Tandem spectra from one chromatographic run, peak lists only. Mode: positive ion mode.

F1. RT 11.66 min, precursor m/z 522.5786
488.8459(100.00%)|235.1254(94.76%)|293.1943(81.80%)|158.9802(76.60%)|463.3326(73.98%)|412.9002(70.10%)|507.5146(68.79%)|284.2872(67.52%)|151.0715(66.21%)|158.9593(64.91%)|371.9605(63.60%)|226.9471(62.33%)|355.9321(62.33%)|395.1958(57.14%)|519.3017(57.14%)|385.1795(54.52%)|437.2455(50.63%)|520.3771(50.63%)|153.0519(46.75%)|184.8872(46.75%)|200.9519(46.75%)|216.9113(45.44%)|455.3184(45.44%)|477.3377(45.44%)|392.4825(42.84%)|351.2059(37.65%)

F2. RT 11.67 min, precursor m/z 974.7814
430.9119(100.00%)|226.9498(96.63%)|498.8999(60.21%)|362.9227(58.98%)|566.8817(53.12%)|634.8733(46.90%)|702.8623(36.40%)|838.8067(17.41%)|294.9392(17.22%)|431.9212(15.27%)|423.4978(12.79%)|218.9208(12.43%)|770.8421(10.83%)|432.9203(10.66%)|256.9592(10.48%)|158.9623(10.30%)|703.8396(10.30%)|458.9480(10.13%)|498.0012(10.13%)|567.8893(9.95%)|631.1102(9.77%)|488.8504(9.59%)|776.7957(9.59%)|790.5563(9.23%)|363.9380(9.06%)|501.4356(9.06%)|546.5759(9.06%)|500.9455(8.88%)|135.0533(8.70%)|378.9014(8.53%)|423.1620(8.53%)|626.8379(8.35%)|703.4774(8.35%)|744.8603(8.35%)|216.9201(8.17%)|270.9876(8.17%)

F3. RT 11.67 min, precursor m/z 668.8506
226.9493(100.00%)|430.9110(33.54%)|362.9241(28.88%)|566.8839(23.03%)|498.8984(20.20%)|294.9337(18.38%)|634.9080(17.58%)|498.9043(16.56%)|634.8740(15.95%)|437.8741(12.93%)|666.7618(11.92%)|499.8996(11.32%)|250.8611(11.11%)|363.9268(10.91%)|468.9399(10.71%)|466.9553(10.30%)|242.9125(10.10%)|530.8895(10.10%)|271.1154(9.90%)|431.9088(9.50%)|463.9927(9.50%)|158.9572(9.09%)|311.9267(9.09%)|599.5333(9.09%)|635.8888(9.09%)|396.8712(8.89%)|462.8574(8.69%)|467.1783(8.69%)|658.0544(8.69%)|666.4638(8.48%)|397.0853(8.28%)|246.9521(8.08%)|404.9155(8.08%)|432.3406(7.88%)|469.0779(7.88%)|365.1904(7.68%)

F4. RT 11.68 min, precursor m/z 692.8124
226.9482(100.00%)|200.9478(36.28%)|362.9213(34.06%)|158.9655(27.44%)|216.9220(27.12%)|420.8916(20.83%)|217.9237(20.51%)|352.8978(20.19%)|689.5278(20.19%)|406.9531(19.87%)|195.0990(19.24%)|294.9383(19.24%)|227.9548(18.93%)|424.1943(18.62%)|472.9045(18.62%)|218.9149(18.30%)|472.9694(17.66%)|405.9420(17.35%)|270.2837(17.03%)|422.8796(16.72%)|505.4365(16.72%)|159.9679(16.41%)|504.3678(16.09%)|336.9202(15.45%)|523.1866(15.45%)|540.8892(15.14%)|421.3177(14.83%)|569.8873(14.83%)|235.1560(14.51%)|269.0680(14.51%)|404.9167(14.20%)|502.8895(14.20%)|430.9059(13.56%)|491.0397(13.56%)|534.9968(13.56%)|256.0635(12.94%)

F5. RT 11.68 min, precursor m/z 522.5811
226.9510(100.00%)|216.9201(42.15%)|158.9702(41.43%)|506.2959(40.71%)|237.1132(39.30%)|179.0658(38.58%)|181.0819(37.16%)|520.6133(35.02%)|192.1388(32.87%)|314.0356(32.87%)|520.1684(32.87%)|461.3558(31.43%)|227.9668(29.29%)|371.1742(28.58%)|371.9568(28.58%)|205.0150(27.86%)|497.0823(26.44%)|495.1806(25.00%)|520.5770(24.30%)|207.0975(22.86%)|475.1923(22.86%)|289.9084(22.15%)|457.3549(20.01%)|520.5452(20.01%)|293.1330(19.29%)|519.2474(19.29%)|386.0276(16.44%)|346.8855(15.00%)|159.0882(13.57%)

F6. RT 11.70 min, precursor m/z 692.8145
226.9493(100.00%)|158.9619(78.22%)|404.9230(44.80%)|216.9179(39.28%)|362.9215(38.31%)|200.9518(34.08%)|216.9403(30.20%)|352.8968(28.91%)|267.9660(24.02%)|294.9350(23.71%)|430.9311(21.11%)|356.8793(20.46%)|227.9490(19.15%)|129.9906(18.18%)|284.9131(18.18%)|218.9190(17.21%)|191.1031(16.88%)|656.9426(16.88%)|570.8431(16.55%)|573.3088(16.24%)|282.9569(15.91%)|270.9813(15.59%)|623.4449(15.59%)|447.9009(15.26%)|266.9635(14.93%)|398.9160(14.61%)|608.9262(14.61%)|404.4361(14.28%)|419.0092(14.28%)|667.4410(14.28%)|336.9179(13.96%)|338.9258(13.96%)|405.9303(13.96%)|498.8858(13.96%)|489.0577(13.31%)|446.8149(12.99%)

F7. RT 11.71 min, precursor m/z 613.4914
226.9476(100.00%)|275.0852(44.81%)|298.9048(41.37%)|391.9273(41.37%)|265.9549(40.68%)|611.5072(39.29%)|135.0997(37.93%)|216.9251(37.93%)|162.9368(37.24%)|205.0465(36.54%)|201.0481(33.80%)|226.9945(31.71%)|270.9760(31.71%)|598.7690(31.71%)|610.3353(29.65%)|106.9551(28.95%)|239.0972(27.58%)|158.9622(26.89%)|341.2049(26.89%)|249.1590(25.51%)|325.1679(24.82%)|272.9669(23.45%)|230.9273(22.06%)|529.4191(22.06%)|535.5268(17.92%)|602.9350(17.92%)|606.2968(17.25%)|436.8882(16.55%)|514.8854(14.48%)|296.9516(13.10%)

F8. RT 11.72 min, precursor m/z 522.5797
270.3105(100.00%)|158.9626(84.33%)|332.1956(82.89%)|509.7269(82.89%)|217.1222(78.56%)|180.9521(77.15%)|226.9547(77.15%)|492.2969(72.85%)|167.0186(70.00%)|252.9582(65.74%)|200.9531(62.85%)|479.2699(60.00%)|336.9314(57.15%)|267.1451(54.30%)|253.0975(50.00%)|517.1811(48.59%)|278.0170(45.70%)|135.0070(44.30%)|507.5321(44.30%)|506.9853(41.44%)|310.1714(40.00%)|474.6714(38.57%)|240.9096(27.15%)

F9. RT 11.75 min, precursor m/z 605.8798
200.9521(100.00%)|226.9489(76.61%)|265.9595(76.12%)|336.9314(36.18%)|129.9914(28.37%)|197.9743(21.75%)|158.9657(15.37%)|294.9347(13.95%)|226.8570(13.48%)|266.9575(12.77%)|249.1531(12.52%)|379.9142(12.52%)|446.8999(12.52%)|226.9876(12.29%)|242.9190(12.05%)|321.1473(11.82%)|268.9414(11.11%)|298.9377(11.11%)|465.2208(10.88%)|221.9737(10.40%)|547.4570(10.17%)|602.5696(9.69%)|430.9326(9.22%)|434.9153(8.75%)|493.2397(8.51%)|264.9194(7.80%)|603.4933(7.56%)|218.9185(6.85%)|603.4147(6.85%)|337.2432(6.15%)|603.5471(6.15%)|263.7933(5.67%)|354.8901(4.73%)|439.4175(4.73%)|266.0803(4.49%)|584.3220(4.02%)

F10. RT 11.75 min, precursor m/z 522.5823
226.9559(100.00%)|158.9631(93.80%)|200.9513(90.13%)|162.9396(71.59%)|195.1079(69.12%)|252.9684(69.12%)|298.9136(67.91%)|386.2125(60.50%)|230.9307(58.04%)|269.3071(55.54%)|271.0277(55.54%)|132.9871(49.37%)|311.0845(46.90%)|485.8028(46.90%)|249.9171(40.73%)|519.2670(40.73%)|520.5648(38.26%)|232.9280(37.03%)|385.1650(33.32%)|497.4298(33.32%)

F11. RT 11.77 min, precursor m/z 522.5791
158.9653(100.00%)|192.1704(73.15%)|226.9541(66.67%)|339.1072(55.56%)|216.9303(54.63%)|301.1346(50.00%)|336.9192(50.00%)|373.9577(48.15%)|197.9739(44.44%)|272.3145(44.44%)|293.1996(44.44%)|140.9570(43.52%)|270.3116(42.59%)|265.0953(41.67%)|310.1422(37.96%)|362.9296(28.70%)|477.2843(28.70%)|404.9027(27.78%)|300.9275(24.07%)|462.3167(22.22%)|483.3425(22.22%)|519.7406(18.52%)

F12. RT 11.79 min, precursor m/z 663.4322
551.3293(100.00%)|226.9506(56.35%)|495.2651(52.05%)|607.3889(40.65%)|556.8608(27.37%)|362.9279(26.83%)|158.9646(24.93%)|422.8872(24.39%)|608.4126(23.57%)|200.9569(22.50%)|552.3316(22.50%)|216.9282(18.70%)|591.3663(18.43%)|265.9684(15.99%)|531.0190(15.72%)|551.4265(15.72%)|294.9376(15.17%)|430.9079(15.17%)|357.2821(14.90%)|518.9265(14.64%)|218.9183(14.09%)|439.1995(14.09%)|150.1267(13.82%)|189.0510(13.82%)|404.9210(13.55%)|476.2524(13.55%)|497.2811(13.28%)|203.0993(12.73%)|553.3383(12.73%)|255.9398(12.46%)|281.0023(12.19%)|311.9238(12.19%)|462.8797(12.19%)|553.4050(12.19%)|553.0118(11.93%)|260.2528(11.65%)

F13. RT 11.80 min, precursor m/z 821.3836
685.4343(100.00%)|686.4415(68.75%)|687.4353(46.19%)|226.9517(41.58%)|401.9397(33.15%)|362.9307(29.61%)|265.9556(27.71%)|472.9004(27.71%)|430.9149(26.90%)|556.8655(18.48%)|174.9398(17.66%)|619.5658(15.76%)|818.5897(15.49%)|241.0895(15.22%)|510.3172(14.94%)|571.8665(14.67%)|158.9684(14.40%)|336.9214(14.14%)|676.8474(13.85%)|547.8758(13.59%)|490.8687(13.32%)|685.6883(13.32%)|726.4610(13.05%)|336.2095(12.77%)|469.9259(12.77%)|670.1900(12.50%)|686.5197(12.50%)|686.6162(12.23%)|351.1656(11.96%)|489.0582(11.96%)|566.8898(11.68%)|161.1093(11.41%)|551.9172(11.41%)|685.6414(11.41%)|808.4576(11.41%)|490.4015(11.14%)

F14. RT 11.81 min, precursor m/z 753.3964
685.4313(100.00%)|226.9500(48.32%)|686.4329(43.14%)|687.4309(19.82%)|401.9332(10.62%)|710.3892(9.97%)|393.0496(8.81%)|709.3826(8.55%)|158.9548(8.16%)|129.9902(7.77%)|294.9444(7.77%)|614.5502(7.64%)|709.4476(7.25%)|286.9099(7.12%)|464.9308(7.12%)|469.9307(7.12%)|197.9806(6.99%)|711.3773(6.99%)|502.8793(6.87%)|573.4785(6.87%)|705.4459(6.74%)|203.0275(6.48%)|685.9042(6.48%)|677.8855(6.35%)|692.8328(6.22%)|265.9685(5.83%)|566.8826(5.83%)|727.4290(5.83%)|751.5050(5.83%)|417.0181(5.70%)|686.6458(5.70%)|266.9561(5.44%)|430.9095(5.31%)|709.3632(5.31%)|712.3973(5.18%)|498.9074(5.05%)

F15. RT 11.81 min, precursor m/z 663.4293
495.2602(100.00%)|551.3204(68.21%)|607.3913(56.15%)|226.9512(47.12%)|608.3942(45.48%)|552.3230(41.09%)|609.4036(34.79%)|216.9213(26.03%)|362.9187(22.19%)|218.9173(20.83%)|420.8965(19.73%)|497.2630(18.36%)|661.5238(18.36%)|354.8872(15.61%)|200.9474(15.34%)|159.0049(14.79%)|215.0186(14.79%)|447.8910(14.79%)|287.0785(14.25%)|439.2025(14.25%)|551.3842(13.98%)|488.8668(13.43%)|496.2661(13.43%)|498.2798(13.43%)|661.3447(13.43%)|256.9580(13.15%)|363.9166(13.15%)|158.9635(12.88%)|554.3346(12.60%)|603.3826(12.60%)|129.9811(12.33%)|228.9529(12.33%)|243.9366(12.33%)|304.9775(12.33%)|391.9023(12.05%)|590.4590(12.05%)

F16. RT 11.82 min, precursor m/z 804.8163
226.9489(100.00%)|430.9084(59.62%)|294.9342(43.92%)|362.9209(31.42%)|634.8604(31.08%)|158.9618(30.44%)|271.0197(23.40%)|498.8977(23.07%)|704.8593(20.51%)|364.9309(19.56%)|634.8906(19.23%)|227.9603(18.91%)|598.8595(18.91%)|465.3171(18.59%)|232.8934(17.94%)|265.9523(17.31%)|685.4134(16.99%)|702.8629(16.03%)|801.4377(16.03%)|735.4863(15.38%)|394.8745(15.06%)|802.7243(15.06%)|159.9600(14.43%)|437.1613(14.43%)|401.9372(14.10%)|685.4216(14.10%)|381.3022(13.78%)|469.9284(13.78%)|668.8893(13.78%)|363.9317(13.46%)|706.8315(13.46%)|500.9087(12.82%)|770.8533(12.82%)|427.3018(12.50%)|501.9425(12.18%)|787.8260(11.86%)

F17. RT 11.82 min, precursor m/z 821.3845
685.4332(100.00%)|686.4330(51.90%)|226.9505(28.69%)|158.9661(26.37%)|294.9375(25.51%)|281.9426(18.55%)|430.8883(17.10%)|482.9752(15.94%)|635.8923(15.94%)|184.0705(15.65%)|585.5415(15.65%)|157.0985(15.36%)|265.9630(15.36%)|430.9148(15.36%)|298.9052(15.08%)|624.8436(15.08%)|157.0785(14.78%)|608.9045(14.78%)|164.1680(14.49%)|410.8596(14.21%)|218.9055(13.62%)|546.3977(13.62%)|493.1090(13.33%)|162.1268(13.05%)|342.8710(12.76%)|481.2099(12.76%)|270.9706(12.46%)|490.8666(12.46%)|521.9434(12.46%)|687.0304(12.46%)|420.8961(12.18%)|479.0992(12.18%)|613.5393(12.18%)|515.8641(11.88%)|775.4022(11.88%)|566.9015(11.60%)

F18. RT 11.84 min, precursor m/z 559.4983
226.9485(100.00%)|158.9651(38.93%)|218.9200(38.53%)|216.9166(36.94%)|294.9383(24.08%)|217.0931(23.28%)|276.9266(23.28%)|172.9578(22.47%)|353.0956(22.47%)|366.9038(22.07%)|220.9247(21.68%)|352.8937(19.27%)|357.1497(19.27%)|242.9218(16.86%)|323.1468(16.86%)|557.3576(14.85%)|469.2330(14.45%)|553.7224(14.45%)|356.1500(13.65%)|183.0598(13.25%)|362.9500(13.25%)|353.3537(11.24%)|354.8742(11.24%)|501.3510(11.24%)|208.9403(10.03%)|477.2857(9.63%)|557.2637(9.63%)|217.0345(8.03%)|287.0050(8.03%)|552.1032(8.03%)|554.2469(8.03%)|386.9706(6.83%)|243.9465(6.42%)

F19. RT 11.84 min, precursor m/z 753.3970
685.4333(100.00%)|226.9515(49.85%)|686.4293(41.92%)|710.3752(30.59%)|687.4468(22.95%)|709.3719(22.67%)|671.4206(22.09%)|583.8828(21.81%)|711.3814(18.41%)|243.9434(17.85%)|515.8970(17.57%)|666.8235(17.57%)|216.9202(17.29%)|255.9298(16.71%)|470.9590(16.43%)|158.9652(16.15%)|223.1310(15.87%)|401.9342(15.87%)|712.3630(15.30%)|488.8680(14.45%)|383.8996(14.16%)|469.9317(14.16%)|551.9630(13.60%)|90.9831(13.04%)|249.1556(13.04%)|352.8917(12.74%)|466.8951(12.74%)|377.1447(12.46%)|395.2276(12.18%)|540.8634(12.18%)|362.9183(11.90%)|430.9107(11.90%)|396.8989(11.61%)|336.9280(11.33%)|395.1920(11.33%)|503.8896(11.05%)

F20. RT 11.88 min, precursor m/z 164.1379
134.0958(100.00%)|135.1047(96.29%)|136.1088(25.32%)|148.1143(19.06%)|120.0817(15.34%)|105.0685(9.46%)|149.1225(9.21%)|131.0735(9.08%)|68.9247(7.93%)|95.0757(7.93%)|121.0896(7.16%)|117.0674(6.90%)|150.1256(6.90%)|106.0622(6.52%)|107.0689(6.27%)|138.0867(6.27%)|148.8959(5.88%)|108.0803(5.76%)|162.1332(5.50%)|108.1010(5.37%)|122.0929(5.37%)|144.0763(5.37%)|118.0620(5.24%)|146.0935(5.24%)|133.0862(4.99%)|71.0323(4.73%)|141.9913(2.81%)

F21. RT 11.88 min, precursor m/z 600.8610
226.9515(100.00%)|158.9646(51.42%)|362.9310(43.65%)|430.9140(35.64%)|243.9385(21.11%)|566.8947(14.34%)|200.9528(13.53%)|498.9002(13.53%)|598.3773(12.92%)|598.8983(12.71%)|413.2180(12.29%)|261.1470(11.88%)|397.0359(11.47%)|216.9272(11.27%)|396.9328(11.27%)|472.9114(11.07%)|533.2519(11.07%)|394.8837(10.86%)|564.8561(10.86%)|378.9151(10.45%)|363.9156(10.25%)|401.9324(10.04%)|227.9560(9.84%)|294.9431(9.42%)|502.9100(9.42%)|432.9164(9.22%)|244.9560(8.61%)|502.8609(8.40%)|364.9376(8.20%)|464.8572(8.20%)|479.2990(8.20%)|270.9792(7.79%)|500.9572(7.79%)|535.2990(7.38%)|457.9236(7.17%)|354.8799(6.76%)

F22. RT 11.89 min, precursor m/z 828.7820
226.9490(100.00%)|430.9154(36.74%)|164.1387(33.98%)|420.8865(26.81%)|336.9265(25.98%)|352.9015(24.87%)|404.9111(23.75%)|488.8733(23.49%)|608.8890(22.66%)|556.8646(21.00%)|227.9548(19.34%)|362.9284(19.06%)|489.0687(17.41%)|200.9491(16.85%)|228.9517(16.03%)|294.9483(16.03%)|543.4845(15.47%)|813.8563(15.47%)|540.9681(14.37%)|212.1033(14.09%)|825.6682(14.09%)|401.9164(13.81%)|402.9091(13.81%)|559.5128(13.81%)|421.9330(13.54%)|638.8466(13.54%)|422.9023(12.99%)|446.8969(12.71%)|354.9035(12.43%)|626.8611(12.15%)|98.0934(11.88%)|295.1484(11.88%)|583.8330(11.88%)|239.1260(11.60%)|324.1617(11.60%)|226.9829(11.33%)

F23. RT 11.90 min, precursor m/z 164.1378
135.1035(100.00%)|134.0959(61.18%)|120.0799(44.82%)|149.1179(37.72%)|148.1124(15.78%)|136.1066(14.81%)|150.1203(14.53%)|121.0861(12.43%)|119.0701(10.33%)|134.8364(9.50%)|94.0633(9.22%)|107.0892(9.08%)|107.0738(7.40%)|106.0619(6.15%)|151.1526(5.31%)|123.8326(4.61%)|121.9904(3.77%)

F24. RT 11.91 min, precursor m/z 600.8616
226.9502(100.00%)|430.9153(65.87%)|362.9253(56.10%)|294.9367(32.32%)|158.9656(22.96%)|498.9059(21.55%)|566.8947(17.27%)|337.9343(13.62%)|379.8987(12.81%)|598.9016(12.60%)|242.9256(11.58%)|223.8099(10.97%)|265.9667(10.97%)|326.8989(10.97%)|431.9018(10.97%)|598.6434(10.97%)|235.0041(10.36%)|393.2963(10.16%)|465.1907(9.96%)|434.8883(9.75%)|336.9246(9.55%)|363.9289(9.55%)|389.1592(8.74%)|395.9055(8.74%)|398.8809(8.74%)|361.1560(8.33%)|355.9031(8.13%)|462.8672(7.72%)|216.9207(7.32%)|380.7331(7.12%)|404.9151(6.91%)|474.8726(6.91%)|420.0494(6.30%)|227.1029(6.10%)|463.1327(5.49%)|597.6019(5.08%)

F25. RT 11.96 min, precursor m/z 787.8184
226.9504(100.00%)|379.9095(35.60%)|158.9646(33.72%)|362.9238(28.56%)|447.9065(25.29%)|378.9096(22.49%)|404.9137(22.49%)|227.9534(19.91%)|540.8932(19.91%)|430.9177(19.43%)|311.9218(18.97%)|608.8740(17.80%)|336.9262(16.39%)|300.1815(15.45%)|243.9478(14.99%)|532.8467(14.76%)|269.9904(14.28%)|498.8843(14.05%)|521.9148(14.05%)|244.9743(13.35%)|566.8813(13.35%)|294.9360(13.11%)|150.9767(12.88%)|514.8824(12.88%)|542.9734(12.88%)|242.9344(12.65%)|352.9026(12.41%)|472.8840(12.41%)|582.8755(12.41%)|367.9810(12.18%)|446.9382(12.18%)|469.9119(12.18%)|583.8561(12.18%)|744.8869(11.94%)|216.9210(11.47%)|785.6484(11.47%)

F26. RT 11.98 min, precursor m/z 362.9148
158.9637(100.00%)|226.9527(54.44%)|230.0562(34.79%)|232.0596(21.95%)|149.1219(14.90%)|90.9791(13.05%)|197.1179(13.05%)|148.1320(12.63%)|226.9836(12.63%)|233.0594(12.21%)|244.0661(11.18%)|228.0433(10.35%)|121.0628(9.52%)|361.2215(9.11%)|361.2707(8.07%)|227.9561(7.45%)|246.0880(7.45%)|159.0636(4.97%)|163.1510(4.14%)|359.7441(4.14%)

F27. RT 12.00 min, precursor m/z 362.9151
158.9653(100.00%)|226.9515(53.75%)|230.0621(51.63%)|90.9780(20.71%)|227.0227(18.01%)|114.0297(17.12%)|240.0593(16.82%)|134.0984(15.31%)|160.9748(15.01%)|229.9618(14.41%)|231.0737(14.11%)|176.9785(13.81%)|232.0656(13.81%)|227.9592(12.31%)|303.1445(12.01%)|242.0556(11.71%)|361.1725(11.10%)|361.1234(8.41%)|241.7894(6.90%)

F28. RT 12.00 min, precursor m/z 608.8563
200.9530(100.00%)|265.9608(40.21%)|226.9503(38.72%)|336.9309(24.26%)|135.0020(20.00%)|243.9406(17.44%)|197.9792(17.02%)|158.9644(12.13%)|355.8631(12.13%)|216.9245(11.91%)|237.1454(11.91%)|377.2283(11.91%)|377.1703(11.70%)|201.9549(10.85%)|239.9579(10.85%)|362.9291(10.85%)|447.9034(10.85%)|202.9584(10.64%)|270.9631(10.42%)|198.9917(9.79%)|381.1851(9.79%)|352.1001(9.58%)|199.9586(9.36%)|378.9155(9.36%)|474.8874(9.36%)|606.3884(9.36%)|130.9916(9.15%)|268.9326(9.15%)|415.0450(9.15%)|90.9761(8.72%)|283.2632(8.72%)|404.8947(8.09%)|379.9195(7.66%)|352.8997(7.23%)|448.9106(7.02%)|436.2086(6.60%)

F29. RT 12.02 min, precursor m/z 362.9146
158.9649(100.00%)|226.9530(44.12%)|242.0563(24.39%)|232.0585(14.86%)|149.1173(13.31%)|193.0020(12.63%)|90.9776(11.31%)|212.0400(10.64%)|177.1562(9.75%)|230.0648(9.75%)|201.0100(9.09%)|241.0631(9.09%)|176.9735(8.42%)|216.0844(8.42%)|243.0602(8.20%)|359.9109(7.32%)|361.1579(7.10%)|230.1131(5.54%)|159.2074(4.43%)|240.0630(3.99%)

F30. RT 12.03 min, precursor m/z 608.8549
200.9525(100.00%)|226.9508(95.07%)|336.9294(68.31%)|404.9164(40.99%)|472.9018(33.33%)|362.9303(32.79%)|401.9317(22.95%)|294.9385(22.13%)|158.9679(21.58%)|265.9623(20.50%)|340.0466(19.68%)|313.1465(17.76%)|243.9397(16.13%)|445.4015(15.84%)|277.1507(15.03%)|405.9240(15.03%)|427.0676(15.03%)|409.2197(14.48%)|582.8997(14.48%)|90.9762(13.11%)|270.9767(13.11%)|318.1992(13.11%)|129.9915(12.57%)|147.9918(12.57%)|245.1123(12.29%)|407.1410(12.29%)|413.2716(12.02%)|572.9078(12.02%)|160.9700(11.75%)|135.0058(11.47%)|167.0689(11.47%)|333.9538(11.47%)|543.4905(11.47%)|268.9656(11.20%)|430.9051(10.93%)|448.1736(10.66%)

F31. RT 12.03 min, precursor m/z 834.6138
226.9511(100.00%)|362.9294(97.56%)|430.9175(95.61%)|158.9629(35.28%)|634.8730(33.57%)|498.9049(27.73%)|566.8918(26.27%)|357.1601(19.23%)|336.9216(17.76%)|760.8412(17.27%)|446.8865(16.06%)|111.0153(14.84%)|173.0780(14.60%)|447.9082(14.36%)|431.9013(13.13%)|454.2780(12.89%)|761.8264(12.89%)|488.8783(12.65%)|499.8988(12.65%)|635.8737(12.65%)|324.2127(12.41%)|828.8127(12.41%)|294.9378(11.92%)|497.8852(11.68%)|830.6930(11.68%)|174.0785(11.44%)|90.9819(11.19%)|368.1352(11.19%)|422.9934(11.19%)|692.8105(11.19%)|770.8539(11.19%)|710.5526(10.95%)|557.8507(10.71%)|703.8736(10.71%)|243.9405(10.46%)|403.2112(10.46%)

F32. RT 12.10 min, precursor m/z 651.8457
226.9490(100.00%)|243.9406(48.49%)|378.9075(31.52%)|430.9119(29.83%)|447.8974(29.83%)|649.4238(27.12%)|242.9248(24.40%)|294.9380(24.40%)|469.9225(24.07%)|197.9697(21.35%)|431.8974(19.67%)|362.9188(19.32%)|507.1241(18.64%)|540.8628(18.31%)|421.4480(17.29%)|363.9251(16.61%)|472.9009(16.61%)|295.2627(16.27%)|401.9189(16.27%)|311.9210(15.93%)|327.0360(15.93%)|583.8724(15.93%)|158.9625(15.26%)|498.9013(14.92%)|265.9608(14.58%)|460.9193(14.58%)|634.8798(14.23%)|337.1103(13.90%)|379.9124(13.90%)|514.9025(13.56%)|566.8738(13.56%)|129.9926(13.22%)|529.0059(13.22%)|268.9273(12.88%)|446.9023(12.88%)|537.9139(12.88%)

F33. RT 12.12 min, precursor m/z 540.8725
200.9511(100.00%)|226.9494(51.51%)|197.9727(34.11%)|311.9303(23.07%)|131.9881(22.07%)|336.9245(18.73%)|198.9782(18.40%)|132.9845(17.40%)|134.9997(17.05%)|158.9577(17.05%)|129.9905(16.72%)|242.9343(16.39%)|162.0209(15.72%)|210.1157(15.72%)|265.9660(14.38%)|339.1931(14.38%)|393.2993(14.38%)|407.2624(14.38%)|107.9701(14.05%)|266.9633(13.71%)|270.9746(12.37%)|461.2234(12.04%)|152.0859(11.37%)|226.1376(11.04%)|298.9163(10.70%)|538.2425(10.70%)|335.1333(9.03%)|294.9418(7.03%)|539.3696(6.69%)|175.9570(5.35%)

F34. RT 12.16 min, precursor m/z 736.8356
362.9241(100.00%)|226.9494(95.41%)|430.9102(54.20%)|634.8681(44.21%)|294.9371(25.88%)|702.8663(21.02%)|498.8955(20.48%)|158.9666(18.87%)|583.9041(18.05%)|446.9003(17.52%)|566.8868(17.25%)|381.2929(16.44%)|465.2060(16.44%)|261.1241(16.17%)|363.9302(15.91%)|556.8585(15.10%)|466.9043(14.28%)|555.0036(14.28%)|575.1178(14.28%)|434.0860(13.75%)|734.5466(13.75%)|465.2384(13.48%)|499.8878(13.48%)|567.8956(13.48%)|733.5317(12.94%)|498.9149(12.67%)|380.8927(12.40%)|289.1679(11.86%)|413.2092(11.86%)|420.8986(11.86%)|461.9048(11.86%)|463.0646(11.86%)|488.8874(11.86%)|499.9264(11.86%)|422.8934(11.59%)|531.8686(11.32%)

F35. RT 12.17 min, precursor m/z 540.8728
200.9521(100.00%)|226.9562(39.18%)|129.9853(35.45%)|265.9627(29.98%)|158.9643(27.95%)|336.9256(23.63%)|197.9772(22.19%)|242.9258(19.02%)|244.9275(18.15%)|202.9475(17.87%)|270.9827(17.00%)|132.9895(16.43%)|406.1239(16.43%)|146.9834(16.14%)|282.2752(16.14%)|228.9513(15.56%)|174.9506(14.12%)|362.9362(14.12%)|243.9443(13.55%)|453.2079(13.55%)|159.9735(12.39%)|283.2792(12.39%)|232.0664(11.53%)|130.9935(10.66%)|538.7985(10.66%)|201.9611(10.38%)|160.9693(10.09%)|203.2557(10.09%)|425.0120(9.22%)|252.8771(8.07%)|538.3967(7.50%)|230.9249(6.63%)|200.2255(5.76%)|518.9229(5.19%)

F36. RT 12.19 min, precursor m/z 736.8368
226.9494(100.00%)|430.9090(43.58%)|362.9239(41.60%)|294.9360(20.90%)|158.9634(13.57%)|498.8853(13.39%)|566.8830(12.85%)|634.8781(12.85%)|228.9522(12.50%)|242.9188(11.43%)|381.2917(10.53%)|598.3743(10.53%)|326.8926(10.18%)|634.8605(10.18%)|159.9630(10.00%)|270.9746(10.00%)|364.9259(10.00%)|570.8571(9.47%)|284.9018(9.28%)|493.3535(9.28%)|353.9227(9.11%)|540.8729(9.11%)|632.8365(9.11%)|702.8618(9.11%)|431.9055(8.93%)|500.8968(8.75%)|297.9434(8.57%)|312.9399(8.39%)|461.8904(7.86%)|571.6277(7.86%)|369.1871(7.68%)|567.8843(7.68%)|697.6624(7.68%)|175.0369(7.50%)|336.9172(7.50%)|568.2402(7.50%)

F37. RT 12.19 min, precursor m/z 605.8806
200.9502(100.00%)|265.9612(71.04%)|226.9483(46.26%)|129.9868(26.61%)|294.9350(24.29%)|336.9232(18.60%)|476.3125(16.54%)|268.9702(15.76%)|221.9643(15.25%)|197.9684(14.21%)|469.1987(13.95%)|603.3648(13.95%)|401.9304(13.70%)|266.9542(12.92%)|405.0285(12.92%)|299.1917(12.66%)|104.9904(12.15%)|158.9652(11.88%)|128.9580(11.37%)|404.9203(11.37%)|243.9373(11.11%)|250.9400(10.85%)|242.9219(10.60%)|434.8936(10.60%)|441.3460(10.60%)|439.1579(10.08%)|415.2452(9.82%)|216.9349(9.30%)|266.8626(9.05%)|422.8962(8.27%)|586.5742(8.27%)|228.9596(8.01%)|268.8331(8.01%)|379.9172(8.01%)|352.9126(7.50%)|492.8718(7.23%)

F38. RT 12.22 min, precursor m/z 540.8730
200.9518(100.00%)|226.9516(37.87%)|158.9637(36.79%)|162.0463(16.89%)|134.9996(16.08%)|194.0887(15.53%)|106.9531(14.17%)|339.2556(14.17%)|538.3028(14.17%)|129.9870(13.89%)|295.1162(13.35%)|197.9639(13.07%)|538.5753(13.07%)|267.0578(12.81%)|345.1829(12.81%)|130.9886(12.26%)|420.8239(11.72%)|322.1282(11.44%)|455.2212(11.17%)|237.1165(10.63%)|265.9627(10.63%)|294.0847(10.63%)|200.9973(10.35%)|314.2792(10.35%)|539.3098(10.35%)|216.9144(10.08%)|243.9374(9.81%)|162.9393(9.27%)|308.9604(9.27%)|382.8672(9.27%)|420.8647(9.27%)|293.1367(7.63%)|131.0251(7.35%)|268.9474(7.09%)|218.9210(6.81%)|378.8243(6.81%)

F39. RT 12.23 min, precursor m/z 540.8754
200.9509(100.00%)|129.9865(33.69%)|226.9562(30.13%)|132.9850(27.12%)|184.9855(18.63%)|265.9653(17.26%)|233.0802(16.44%)|135.0146(16.16%)|158.9623(16.16%)|282.2754(16.16%)|183.0041(15.89%)|320.1180(15.89%)|242.9322(15.06%)|268.0679(14.79%)|197.9756(14.53%)|384.3459(14.53%)|255.0688(13.98%)|538.3416(13.70%)|366.9396(13.43%)|266.9644(13.15%)|194.1198(12.88%)|130.9913(12.60%)|201.9641(12.05%)|281.2965(12.05%)|335.1018(11.78%)|380.9590(11.78%)|263.0960(11.51%)|283.2693(11.51%)|353.2018(11.23%)|268.9353(10.69%)|195.0693(10.41%)|198.9492(10.14%)|270.9789(9.86%)|404.0213(9.86%)|539.2147(9.86%)|215.9783(9.31%)

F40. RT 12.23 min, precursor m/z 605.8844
200.9516(100.00%)|265.9615(50.98%)|226.9541(47.83%)|129.9858(26.10%)|336.9349(24.63%)|266.9514(19.57%)|158.9533(16.66%)|197.9788(16.19%)|339.2091(15.70%)|560.4134(15.70%)|362.9207(14.98%)|216.9328(14.73%)|251.1270(13.77%)|331.2404(13.28%)|215.0755(12.56%)|439.2263(12.32%)|242.9322(12.08%)|468.8169(11.60%)|140.9662(11.35%)|352.9027(10.87%)|445.0009(10.87%)|544.3425(10.87%)|289.1883(10.63%)|221.9740(10.39%)|322.0865(10.39%)|404.9659(10.39%)|231.1761(9.91%)|268.9516(9.91%)|277.1762(9.91%)|252.9279(9.66%)|447.8940(9.66%)|519.3312(9.66%)|548.8044(9.42%)|401.9319(9.18%)|294.9498(8.94%)|404.9219(8.94%)

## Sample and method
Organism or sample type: Acropora yongei
MS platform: maXis
Study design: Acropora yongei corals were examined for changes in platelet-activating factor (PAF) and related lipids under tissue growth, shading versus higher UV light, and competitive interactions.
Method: C18 UPLC, positive ESI, maXis Q-TOF
Material: coral tissue extract
Extract: 70% methanol
Study: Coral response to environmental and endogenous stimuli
